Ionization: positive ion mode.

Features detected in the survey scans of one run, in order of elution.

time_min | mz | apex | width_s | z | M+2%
16.34 | 726.656 | 1.8e1 | 4 | - | -
16.34 | 514.531 | 1.6e1 | 4 | - | -
16.35 | 336.325 | 4.4e1 | 3 | - | -
16.35 | 663.466 | 2.9e1 | 4 | 1 | -
16.35 | 525.513 | 2.3e1 | 6 | - | -
16.35 | 141.000 | 2.0e1 | 5 | - | -
16.35 | 136.022 | 1.5e1 | 11 | - | -
16.35 | 466.409 | 1.5e1 | 4 | - | -
16.35 | 554.562 | 5.4e1 | 18 | - | -
16.35 | 664.661 | 4.2e1 | 15 | - | -
16.35 | 575.520 | 3.4e1 | 5 | - | -
16.35 | 626.635 | 2.6e1 | 5 | - | -
16.35 | 496.468 | 2.4e1 | 4 | - | -
16.35 | 541.545 | 1.9e1 | 4 | - | -
16.35 | 443.327 | 1.9e1 | 3 | - | -
16.35 | 528.408 | 1.7e1 | 3 | - | -
16.35 | 472.468 | 1.3e1 | 4 | - | -
16.36 | 596.595 | 5.6e1 | 2 | - | -
16.36 | 632.599 | 5.5e1 | 4 | - | -
16.36 | 642.589 | 4.1e1 | 10 | - | -
16.36 | 686.644 | 2.8e1 | 14 | - | -
16.36 | 679.425 | 2.0e1 | 4 | - | -
16.36 | 506.467 | 1.8e1 | 3 | - | -
16.36 | 715.194 | 1.8e1 | 9 | - | -
16.36 | 105.954 | 1.3e1 | 9 | - | -
16.37 | 624.627 | 5.1e1 | 7 | - | -
16.37 | 621.601 | 4.9e1 | 22 | - | -
16.37 | 146.983 | 4.7e1 | 14 | - | -
16.37 | 647.623 | 4.0e1 | 3 | - | -
16.37 | 560.516 | 3.4e1 | 10 | - | -
16.37 | 401.289 | 3.1e1 | 6 | - | -
16.38 | 622.625 | 5.0e1 | 4 | - | -
16.38 | 609.606 | 4.2e1 | 13 | - | -
16.38 | 663.657 | 2.4e1 | 5 | - | -
16.38 | 732.717 | 1.8e1 | 4 | - | -
16.38 | 583.479 | 1.7e1 | 7 | - | -
16.38 | 145.957 | 1.4e1 | 3 | - | -
16.38 | 730.732 | 1.4e1 | 5 | - | -
16.39 | 602.548 | 4.5e1 | 8 | - | -
16.39 | 607.582 | 4.0e1 | 10 | - | -
